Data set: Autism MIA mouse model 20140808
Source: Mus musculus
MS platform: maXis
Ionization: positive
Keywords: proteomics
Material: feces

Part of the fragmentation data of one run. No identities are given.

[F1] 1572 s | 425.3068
{201.165 100 / 205.153 91 / 402.268 82 / 363.218 78 / 147.116 73 / 394.195 71 / 422.309 62 / 159.116 60 / 180.153 60 / 401.207 58 / 423.303 57 / 384.249 56 / 394.685 56 / 119.036 55 / 163.151 55 / 187.077 55 / 315.052 54 / 136.111 53}

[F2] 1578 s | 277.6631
{257.152 100 / 275.148 97 / 257.753 45 / 185.086 42 / 157.066 41 / 259.076 41 / 131.091 39 / 233.100 39 / 275.208 38 / 201.171 37 / 263.109 37 / 215.079 37 / 249.108 37 / 233.138 36 / 258.156 36 / 176.081 35 / 204.086 35 / 105.079 34}

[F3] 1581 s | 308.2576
{105.073 100 / 248.139 78 / 303.687 65 / 267.158 58 / 134.946 57 / 237.157 55 / 258.144 55 / 119.087 54 / 264.153 54 / 228.152 53 / 124.994 52 / 152.090 52 / 239.142 50 / 265.115 50 / 159.141 50 / 173.140 50 / 227.147 50 / 252.137 50}

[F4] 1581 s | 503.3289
{501.309 100 / 449.299 43 / 501.360 42 / 488.367 41 / 487.337 38 / 371.126 36 / 437.299 36 / 460.308 35 / 429.265 34 / 208.138 33 / 488.241 33 / 342.229 32 / 448.282 32 / 469.320 32 / 493.842 32 / 302.139 32 / 415.238 32 / 178.165 30}

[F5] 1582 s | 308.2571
{133.098 100 / 287.173 77 / 131.039 76 / 256.082 73 / 235.149 70 / 274.096 70 / 297.162 70 / 243.125 68 / 253.133 68 / 196.107 67 / 267.155 67 / 222.007 64 / 230.036 63 / 223.176 61 / 253.733 60 / 270.912 60 / 271.147 60 / 274.146 60}

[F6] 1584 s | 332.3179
{332.315 100 / 283.131 29 / 299.188 29 / 310.683 28 / 267.146 27 / 271.101 27 / 119.088 26 / 217.105 26 / 225.102 26 / 116.106 25 / 223.072 25 / 241.149 24 / 274.093 23 / 137.060 23 / 279.113 23 / 318.684 23 / 134.849 22 / 254.885 22}

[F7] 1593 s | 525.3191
{431.276 100 / 523.311 57 / 472.803 57 / 207.950 37 / 450.718 37 / 142.023 37 / 258.100 37 / 236.970 36 / 432.287 35 / 523.199 35 / 193.048 34 / 428.763 34 / 427.283 34 / 470.819 33 / 363.100 33 / 487.718 33 / 270.170 32 / 390.233 32}

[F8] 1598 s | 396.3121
{396.311 100 / 350.291 19 / 394.323 17 / 155.094 17 / 105.077 15 / 381.745 15 / 331.178 14 / 295.071 13 / 331.210 13 / 387.238 13 / 237.163 12 / 265.105 12 / 250.079 12 / 204.168 12 / 254.237 12 / 377.155 12 / 144.105 11 / 379.746 11}

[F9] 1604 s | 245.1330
{224.124 100 / 181.093 41 / 186.094 41 / 243.140 41 / 215.140 40 / 206.051 39 / 233.133 38 / 211.064 37 / 221.151 36 / 197.108 35 / 231.111 35 / 172.909 34 / 173.131 34 / 206.108 34 / 203.144 34 / 242.143 33 / 245.133 33 / 176.143 32}

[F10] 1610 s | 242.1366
{233.130 100 / 242.135 64 / 224.123 58 / 154.065 38 / 107.084 37 / 166.060 37 / 181.110 36 / 229.108 36 / 139.007 35 / 152.092 34 / 233.281 34 / 196.093 33 / 215.127 33 / 141.064 33 / 191.100 32 / 237.151 32 / 137.056 31 / 184.125 31}

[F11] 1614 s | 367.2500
{365.362 100 / 365.208 89 / 150.056 74 / 344.303 72 / 155.103 68 / 141.167 67 / 166.068 66 / 339.703 66 / 365.176 65 / 184.165 64 / 250.947 64 / 353.222 64 / 66.075 63 / 147.082 61 / 130.089 60 / 147.123 60 / 285.124 60 / 329.183 60}

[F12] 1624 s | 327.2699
{264.156 100 / 244.149 83 / 137.056 82 / 312.285 82 / 263.139 81 / 270.144 78 / 285.280 69 / 204.115 68 / 205.110 68 / 312.192 68 / 233.153 67 / 274.696 67 / 238.107 65 / 275.203 65 / 193.092 64 / 304.133 64 / 132.086 61 / 266.152 61}

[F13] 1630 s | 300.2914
{300.287 100 / 240.267 48 / 261.154 16 / 241.139 15 / 172.071 15 / 273.133 15 / 284.300 14 / 94.890 14 / 180.102 14 / 255.161 14 / 280.144 14 / 202.108 13 / 285.107 13 / 136.928 13 / 178.083 13 / 282.148 13 / 281.230 13 / 204.112 13}

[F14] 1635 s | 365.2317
{365.228 100 / 363.201 39 / 363.305 21 / 330.165 18 / 294.286 18 / 168.089 17 / 294.112 17 / 199.151 16 / 308.308 16 / 325.829 16 / 303.086 15 / 185.021 15 / 287.914 14 / 344.155 14 / 190.097 14 / 224.065 14 / 336.186 14 / 306.829 13}

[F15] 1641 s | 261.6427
{250.127 100 / 145.061 96 / 241.128 85 / 214.113 68 / 232.113 55 / 167.102 54 / 258.165 50 / 240.145 50 / 164.042 48 / 222.105 48 / 198.927 44 / 200.042 44 / 205.076 44 / 223.121 44 / 253.125 44 / 101.058 43 / 177.078 43 / 188.082 43}

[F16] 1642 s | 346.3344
{346.332 100 / 328.321 28 / 282.145 12 / 313.177 10 / 95.088 10 / 282.315 9 / 159.124 8 / 329.330 8 / 344.347 8 / 204.072 8 / 291.119 8 / 137.085 7 / 273.096 7 / 310.670 7 / 62.992 7 / 136.065 7 / 215.015 7 / 217.124 7}

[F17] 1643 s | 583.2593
{583.253 100 / 343.131 73 / 495.198 31 / 252.123 31 / 554.810 24 / 344.137 23 / 580.634 23 / 466.181 23 / 581.249 22 / 581.371 22 / 245.135 22 / 263.073 22 / 536.478 21 / 553.208 21 / 449.188 20 / 483.268 20 / 224.086 20 / 565.303 20}

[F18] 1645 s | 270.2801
{270.280 100 / 254.283 77 / 190.970 56 / 239.127 50 / 252.127 48 / 159.068 46 / 204.101 45 / 222.096 44 / 171.035 42 / 218.134 42 / 266.165 42 / 211.123 41 / 220.091 40 / 105.066 40 / 217.116 40 / 234.975 40 / 249.168 40 / 176.109 37}

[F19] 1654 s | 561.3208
{505.132 100 / 222.155 36 / 509.263 34 / 181.145 34 / 358.286 33 / 559.315 32 / 532.694 31 / 432.795 31 / 558.845 31 / 534.733 30 / 151.074 30 / 189.016 29 / 325.195 29 / 558.400 28 / 313.113 28 / 369.139 28 / 399.889 28 / 492.742 28}

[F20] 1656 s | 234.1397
{207.114 100 / 216.127 94 / 225.133 80 / 211.148 74 / 204.021 72 / 183.087 70 / 198.114 70 / 107.090 67 / 214.155 66 / 71.993 64 / 156.113 64 / 175.068 64 / 216.923 64 / 156.058 62 / 164.080 62 / 179.066 62 / 133.095 60 / 143.083 60}

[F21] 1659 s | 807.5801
{415.278 100 / 416.280 29 / 357.276 29 / 449.253 13 / 417.242 12 / 417.275 11 / 450.257 11 / 431.246 11 / 504.305 9 / 429.260 9 / 229.193 8 / 359.285 8 / 431.263 8 / 375.280 7 / 413.273 6 / 604.348 6 / 414.268 6 / 483.332 6}

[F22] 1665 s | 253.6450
{225.131 100 / 224.120 94 / 233.128 64 / 216.135 45 / 147.115 45 / 242.133 45 / 98.980 43 / 130.039 39 / 215.118 39 / 239.099 39 / 185.899 38 / 160.061 37 / 221.063 36 / 234.946 36 / 165.999 36 / 198.131 36 / 216.200 36 / 179.037 35}

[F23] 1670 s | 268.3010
{207.258 100 / 215.123 100 / 207.126 97 / 185.082 95 / 159.001 94 / 246.149 94 / 238.141 91 / 200.115 89 / 205.085 89 / 128.065 86 / 165.124 86 / 223.064 85 / 219.128 83 / 233.865 83 / 149.137 82 / 171.139 80 / 221.129 78 / 109.100 77}

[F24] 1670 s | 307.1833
{305.298 100 / 294.167 66 / 256.121 62 / 246.217 52 / 179.080 51 / 277.147 50 / 298.109 49 / 156.977 48 / 275.178 48 / 268.145 48 / 268.790 47 / 201.104 46 / 183.088 45 / 120.090 45 / 201.169 45 / 255.118 45 / 208.080 44 / 214.124 44}

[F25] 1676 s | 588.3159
{286.063 100 / 357.277 90 / 203.065 61 / 227.183 55 / 588.314 52 / 586.369 48 / 288.074 46 / 141.099 43 / 193.122 43 / 540.797 43 / 286.116 42 / 443.093 42 / 389.268 41 / 443.265 41 / 554.131 41 / 287.067 40 / 472.155 40 / 339.261 39}

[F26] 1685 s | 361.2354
{361.231 100 / 359.185 37 / 325.222 28 / 315.715 27 / 298.252 26 / 237.119 26 / 255.116 26 / 307.112 25 / 315.200 25 / 341.317 25 / 161.139 24 / 173.825 24 / 214.269 24 / 327.241 24 / 138.066 24 / 181.967 24 / 259.126 23 / 256.095 23}

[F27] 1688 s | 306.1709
{304.301 100 / 268.175 85 / 263.056 74 / 262.147 73 / 256.951 70 / 226.162 65 / 272.154 65 / 294.364 65 / 199.122 64 / 267.211 64 / 249.117 62 / 234.147 60 / 239.114 59 / 287.142 59 / 184.095 58 / 274.155 58 / 295.173 58 / 299.139 58}

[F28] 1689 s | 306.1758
{265.154 100 / 226.126 99 / 304.295 98 / 295.163 61 / 177.057 58 / 178.113 56 / 186.105 52 / 186.083 51 / 248.073 51 / 172.081 49 / 206.094 49 / 154.011 48 / 194.127 48 / 215.115 47 / 226.147 47 / 151.127 46 / 273.200 46 / 296.168 46}

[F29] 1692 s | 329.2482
{310.311 100 / 175.144 69 / 329.245 67 / 247.163 52 / 201.160 47 / 318.123 41 / 274.172 40 / 286.173 40 / 232.013 38 / 184.090 38 / 293.204 38 / 306.802 38 / 159.063 37 / 326.983 37 / 288.151 36 / 121.103 36 / 255.084 35 / 313.210 35}

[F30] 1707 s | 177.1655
{156.960 100 / 121.102 84 / 174.971 68 / 140.950 60 / 107.090 44 / 154.030 36 / 174.999 36 / 145.042 35 / 149.130 32 / 170.962 32 / 134.940 29 / 177.164 28 / 117.067 25 / 148.073 12 / 138.951 9}

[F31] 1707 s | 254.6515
{225.131 100 / 129.041 70 / 229.162 69 / 108.028 65 / 179.034 65 / 120.033 64 / 143.045 64 / 183.086 64 / 247.107 64 / 229.083 62 / 243.094 62 / 177.086 61 / 204.118 61 / 237.154 61 / 176.077 60 / 118.035 58 / 145.100 58 / 180.140 57}

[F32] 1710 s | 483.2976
{172.115 100 / 231.205 100 / 273.119 88 / 436.675 88 / 177.164 87 / 327.756 87 / 458.311 85 / 280.110 84 / 281.100 82 / 211.140 81 / 203.047 79 / 203.150 79 / 481.266 79 / 481.394 79 / 195.001 78 / 195.142 78 / 205.096 78 / 368.264 78}

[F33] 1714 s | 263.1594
{254.151 100 / 244.133 38 / 184.046 36 / 237.113 34 / 128.058 34 / 132.099 34 / 204.132 34 / 223.098 34 / 242.079 34 / 245.145 34 / 263.159 34 / 233.075 32 / 148.114 31 / 225.120 30 / 193.122 30 / 239.923 30 / 194.115 29 / 210.118 29}

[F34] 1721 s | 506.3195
{333.193 100 / 487.320 97 / 269.086 81 / 504.786 80 / 173.137 79 / 439.319 75 / 377.128 74 / 259.143 66 / 421.320 64 / 349.200 62 / 189.060 61 / 449.302 61 / 369.243 60 / 233.146 59 / 375.123 59 / 135.115 57 / 503.291 57 / 231.160 56}

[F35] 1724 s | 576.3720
{576.367 100 / 278.082 66 / 507.287 55 / 199.076 52 / 545.333 43 / 221.152 38 / 175.031 36 / 336.311 35 / 557.098 34 / 473.197 34 / 231.048 33 / 321.255 33 / 415.445 33 / 109.114 32 / 545.268 32 / 548.184 32 / 145.049 32 / 351.215 32}

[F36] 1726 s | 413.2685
{413.264 100 / 371.131 27 / 377.676 14 / 203.003 14 / 257.236 14 / 395.352 14 / 406.260 14 / 216.098 13 / 267.194 13 / 395.380 13 / 179.063 12 / 180.097 12 / 154.159 12 / 163.076 12 / 202.156 12 / 210.891 12 / 354.678 12 / 409.267 12}

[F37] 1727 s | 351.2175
{351.217 100 / 323.172 29 / 158.998 27 / 253.075 27 / 185.084 26 / 285.195 26 / 331.195 25 / 135.082 25 / 136.092 25 / 302.218 25 / 210.110 24 / 196.071 24 / 192.065 23 / 275.197 23 / 279.166 23 / 169.061 23 / 195.134 23 / 165.210 22}

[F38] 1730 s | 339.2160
{180.101 100 / 303.164 73 / 145.121 71 / 283.100 57 / 300.206 57 / 279.199 56 / 314.230 55 / 317.204 52 / 109.108 51 / 250.296 51 / 337.354 51 / 151.022 50 / 207.120 50 / 231.982 50 / 273.100 50 / 299.229 50 / 306.203 50 / 298.115 50}

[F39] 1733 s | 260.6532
{136.929 100 / 249.136 84 / 251.171 53 / 191.182 47 / 236.129 46 / 183.093 45 / 222.134 45 / 226.183 44 / 150.066 43 / 202.120 43 / 258.140 41 / 147.118 41 / 231.153 40 / 170.912 38 / 229.146 38 / 231.132 38 / 152.097 38 / 169.941 38}

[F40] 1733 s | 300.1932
{240.141 100 / 166.082 98 / 145.101 97 / 279.199 73 / 261.167 70 / 281.155 69 / 124.994 67 / 257.146 67 / 207.097 66 / 226.186 66 / 231.159 66 / 232.119 66 / 126.958 65 / 185.095 65 / 235.131 65 / 291.203 65 / 186.045 64 / 227.132 64}

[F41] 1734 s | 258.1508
{233.130 100 / 187.096 27 / 190.097 27 / 153.050 26 / 258.150 25 / 133.052 25 / 245.156 24 / 203.102 24 / 161.139 23 / 177.081 23 / 197.119 23 / 225.159 23 / 194.146 23 / 241.194 23 / 158.057 22 / 206.120 22 / 247.135 22 / 171.115 22}

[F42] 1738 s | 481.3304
{481.331 100 / 460.787 89 / 460.285 67 / 467.260 38 / 479.309 37 / 479.387 37 / 299.262 36 / 370.289 32 / 136.923 30 / 161.093 30 / 224.080 29 / 173.133 29 / 383.806 29 / 462.821 29 / 191.143 28 / 256.139 28 / 283.180 28 / 451.276 28}

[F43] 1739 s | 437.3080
{423.328 100 / 221.153 84 / 119.085 81 / 157.096 71 / 421.767 69 / 107.083 62 / 402.245 61 / 159.119 58 / 381.262 56 / 405.307 56 / 161.013 55 / 233.235 54 / 177.163 53 / 207.180 53 / 270.160 53 / 331.315 53 / 392.180 51 / 251.158 50}

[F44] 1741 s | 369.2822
{264.270 100 / 242.137 83 / 367.753 75 / 220.147 69 / 129.100 68 / 183.111 68 / 263.134 68 / 282.916 68 / 307.246 68 / 75.033 64 / 233.001 64 / 78.882 63 / 171.107 62 / 195.142 62 / 143.083 60 / 115.930 59 / 347.676 59 / 213.086 57}

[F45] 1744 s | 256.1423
{224.126 100 / 233.129 71 / 171.115 53 / 245.135 51 / 218.942 50 / 223.051 50 / 146.069 47 / 242.109 47 / 123.006 45 / 204.007 45 / 225.161 45 / 125.056 44 / 162.130 44 / 164.131 44 / 188.077 44 / 196.082 44 / 169.099 43 / 247.125 41}

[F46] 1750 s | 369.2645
{369.259 100 / 243.205 7 / 232.012 7 / 349.681 7 / 299.218 7 / 334.707 7 / 131.083 6 / 264.266 6 / 133.097 6 / 284.104 6 / 327.209 6 / 330.186 6 / 353.250 6 / 367.181 6 / 355.260 6 / 178.048 6 / 105.068 6 / 171.170 6}

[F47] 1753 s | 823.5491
{357.278 100 / 431.244 72 / 397.306 70 / 823.541 68 / 415.316 65 / 449.259 59 / 413.238 47 / 450.263 43 / 375.283 41 / 376.297 39 / 433.328 38 / 416.324 37 / 358.276 35 / 369.253 31 / 432.253 26 / 429.243 26 / 411.155 25 / 416.293 25}

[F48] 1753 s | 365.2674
{363.336 100 / 275.150 64 / 151.181 54 / 316.161 54 / 341.692 54 / 129.012 52 / 257.277 52 / 165.085 49 / 184.076 48 / 345.224 47 / 227.046 47 / 361.658 46 / 363.384 45 / 359.253 44 / 109.097 43 / 225.078 43 / 363.217 43 / 163.116 42}

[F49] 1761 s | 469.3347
{469.328 100 / 173.131 93 / 358.269 89 / 432.243 89 / 357.276 87 / 442.771 86 / 467.276 77 / 413.239 76 / 189.134 74 / 442.269 71 / 147.116 68 / 454.288 68 / 289.188 66 / 395.219 65 / 217.207 64 / 451.240 62 / 228.197 59 / 305.230 59}

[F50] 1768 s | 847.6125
{426.253 100 / 415.285 71 / 358.286 60 / 357.279 56 / 203.183 54 / 415.326 53 / 653.907 50 / 459.348 49 / 653.947 45 / 457.342 41 / 375.286 38 / 456.326 38 / 161.132 36 / 474.313 34 / 455.315 33 / 177.163 33 / 279.155 33 / 285.248 32}

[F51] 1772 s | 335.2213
{335.219 100 / 333.330 67 / 239.087 33 / 333.188 33 / 265.151 29 / 199.003 23 / 302.156 22 / 306.186 22 / 235.201 22 / 275.138 22 / 183.066 22 / 309.675 21 / 188.052 20 / 250.013 20 / 262.145 20 / 268.297 20 / 227.066 19 / 304.143 18}

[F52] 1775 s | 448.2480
{306.281 100 / 203.175 31 / 355.264 28 / 283.254 26 / 307.285 24 / 405.204 23 / 109.105 22 / 303.706 22 / 211.143 21 / 262.096 21 / 327.195 21 / 333.977 20 / 423.803 20 / 400.763 19 / 281.156 19 / 445.286 19 / 235.115 19 / 421.212 19}

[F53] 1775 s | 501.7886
{499.304 100 / 501.783 98 / 359.259 95 / 484.295 94 / 434.260 87 / 349.164 83 / 360.262 83 / 136.931 71 / 397.246 71 / 483.320 71 / 481.283 67 / 479.282 63 / 260.242 62 / 131.082 61 / 446.170 61 / 306.245 58 / 317.825 58 / 490.229 57}

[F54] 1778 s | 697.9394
{501.782 100 / 502.289 65 / 557.068 54 / 502.784 43 / 339.252 42 / 549.219 38 / 605.009 38 / 503.754 37 / 415.274 36 / 694.402 35 / 376.163 31 / 498.235 31 / 281.216 29 / 504.781 29 / 173.121 29 / 245.048 29 / 304.164 29 / 315.155 29}

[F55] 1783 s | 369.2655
{369.260 100 / 367.274 19 / 283.092 13 / 353.239 11 / 135.096 10 / 165.896 10 / 95.092 10 / 322.278 10 / 147.122 10 / 252.142 10 / 159.115 9 / 265.074 9 / 253.040 9 / 120.092 9 / 207.108 9 / 230.084 9 / 274.119 9 / 305.077 9}

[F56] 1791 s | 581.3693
{579.422 100 / 579.352 87 / 343.254 84 / 181.107 73 / 579.254 68 / 516.205 68 / 173.126 66 / 355.127 58 / 504.244 54 / 531.542 54 / 394.232 52 / 451.550 52 / 499.274 52 / 578.281 52 / 481.324 51 / 331.308 50 / 340.183 50 / 570.320 50}

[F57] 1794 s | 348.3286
{348.324 100 / 279.234 14 / 304.302 14 / 346.310 14 / 280.241 9 / 86.080 8 / 163.147 7 / 268.176 6 / 307.188 6 / 314.194 6 / 158.993 6 / 310.259 6 / 233.782 6 / 300.923 6 / 305.205 6 / 150.129 6 / 139.044 6 / 195.136 6}

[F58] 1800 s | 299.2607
{274.169 100 / 104.070 78 / 242.060 62 / 131.002 59 / 262.146 57 / 290.164 57 / 257.085 56 / 221.918 53 / 257.112 50 / 258.123 50 / 202.097 49 / 134.012 48 / 181.983 48 / 247.157 47 / 260.135 47 / 278.094 47 / 215.114 46 / 248.105 46}

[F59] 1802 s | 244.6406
{224.122 100 / 105.066 72 / 179.990 66 / 194.105 63 / 99.053 61 / 152.070 59 / 141.108 58 / 193.121 58 / 173.014 57 / 126.061 56 / 171.092 56 / 151.055 55 / 154.082 55 / 159.076 54 / 171.066 53 / 174.098 53 / 215.121 53 / 205.090 52}

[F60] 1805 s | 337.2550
{335.220 100 / 136.930 95 / 321.151 60 / 143.009 58 / 217.040 57 / 307.199 55 / 114.951 54 / 210.035 54 / 231.120 54 / 248.136 54 / 163.151 52 / 126.913 51 / 265.013 51 / 327.680 51 / 95.910 50 / 151.047 50 / 327.158 50 / 135.122 50}

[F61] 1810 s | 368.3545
{368.350 100 / 352.282 58 / 366.354 53 / 309.278 51 / 286.183 40 / 107.083 38 / 264.007 37 / 353.245 36 / 366.245 36 / 315.147 35 / 360.698 33 / 172.032 31 / 246.010 31 / 359.079 31 / 231.093 31 / 126.063 30 / 349.182 30 / 366.179 30}

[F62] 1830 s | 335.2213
{240.140 100 / 262.139 54 / 280.155 47 / 271.142 34 / 258.158 32 / 134.102 29 / 150.998 28 / 305.189 28 / 282.144 22 / 160.151 22 / 109.095 21 / 112.030 21 / 301.248 21 / 129.077 20 / 191.110 20 / 250.160 20 / 263.163 20 / 164.149 20}

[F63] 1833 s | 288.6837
{288.681 100 / 182.131 33 / 202.035 32 / 213.118 32 / 213.138 28 / 273.221 28 / 276.165 28 / 113.852 27 / 253.205 27 / 257.150 26 / 267.165 26 / 268.134 26 / 193.084 26 / 251.199 26 / 182.082 25 / 276.204 25 / 175.118 25 / 196.952 25}

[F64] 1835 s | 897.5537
{437.195 100 / 438.197 55 / 439.201 23 / 483.344 11 / 440.202 10 / 404.150 8 / 207.151 8 / 897.555 8 / 332.152 8 / 398.125 8 / 469.816 8 / 708.876 8 / 881.761 8 / 297.265 8 / 437.727 8 / 438.289 8 / 319.241 8 / 380.976 8}

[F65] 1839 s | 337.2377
{337.236 100 / 335.220 83 / 311.739 20 / 304.174 19 / 325.661 19 / 216.104 18 / 317.708 18 / 255.161 17 / 273.146 17 / 283.063 16 / 315.151 16 / 316.676 16 / 295.171 15 / 335.164 15 / 198.153 15 / 171.120 15 / 279.133 14 / 307.169 14}

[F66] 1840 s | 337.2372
{335.220 100 / 335.339 48 / 136.933 41 / 248.124 39 / 306.186 36 / 252.159 35 / 273.146 34 / 304.803 34 / 317.205 33 / 335.400 33 / 214.977 33 / 232.146 32 / 278.134 32 / 296.104 32 / 170.962 31 / 221.190 31 / 222.120 30 / 152.954 29}

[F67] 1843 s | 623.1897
{527.195 100 / 545.207 79 / 411.217 41 / 546.206 40 / 528.200 30 / 543.193 29 / 389.342 28 / 412.222 28 / 427.213 26 / 445.224 25 / 526.192 22 / 509.184 21 / 429.232 20 / 525.196 20 / 623.184 19 / 429.284 18 / 447.239 18 / 544.198 18}

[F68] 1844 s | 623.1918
{545.208 100 / 527.199 66 / 411.219 65 / 429.231 61 / 445.223 41 / 447.238 36 / 546.205 33 / 529.201 32 / 427.219 28 / 543.193 27 / 393.211 26 / 528.199 26 / 465.251 25 / 525.177 23 / 428.217 22 / 510.193 20 / 430.233 18 / 466.261 16}

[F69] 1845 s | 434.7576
{433.253 100 / 375.321 81 / 175.152 76 / 357.282 75 / 417.307 64 / 427.175 58 / 147.128 56 / 216.048 56 / 151.073 54 / 136.928 52 / 192.960 52 / 373.261 52 / 415.376 51 / 109.106 49 / 411.253 49 / 364.128 48 / 368.963 48 / 110.094 47}

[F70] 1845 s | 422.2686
{367.301 100 / 203.181 76 / 163.074 71 / 119.088 69 / 136.933 63 / 193.161 62 / 217.154 62 / 358.214 62 / 372.040 62 / 159.086 61 / 351.248 60 / 135.117 58 / 187.148 58 / 388.299 58 / 121.106 57 / 360.094 57 / 389.326 57 / 139.066 56}

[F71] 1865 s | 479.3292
{306.278 100 / 337.271 43 / 307.284 28 / 479.334 22 / 443.353 22 / 185.130 20 / 189.161 19 / 423.315 19 / 335.252 19 / 477.286 18 / 423.323 17 / 377.220 16 / 462.860 16 / 435.233 16 / 204.157 16 / 465.297 15 / 292.134 15 / 447.230 15}

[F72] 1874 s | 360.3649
{360.362 100 / 358.347 34 / 268.298 22 / 177.068 18 / 175.107 16 / 197.127 16 / 147.109 15 / 232.158 15 / 300.203 15 / 221.146 14 / 279.237 14 / 216.861 14 / 237.117 14 / 98.064 13 / 125.092 13 / 274.070 13 / 278.144 13 / 269.296 13}

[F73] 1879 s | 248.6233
{210.968 100 / 136.933 83 / 181.110 63 / 185.937 63 / 130.030 60 / 181.024 59 / 215.120 59 / 138.923 57 / 212.138 56 / 113.056 53 / 157.123 53 / 196.035 52 / 196.116 52 / 215.175 52 / 192.956 51 / 228.122 51 / 185.038 50 / 146.107 49}

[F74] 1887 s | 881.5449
{373.271 100 / 374.276 70 / 355.259 60 / 447.299 48 / 357.277 38 / 495.339 37 / 356.265 34 / 495.295 28 / 453.308 27 / 413.354 25 / 783.578 23 / 467.289 22 / 461.210 22 / 538.395 22 / 407.233 21 / 143.083 21 / 440.258 21 / 459.316 21}
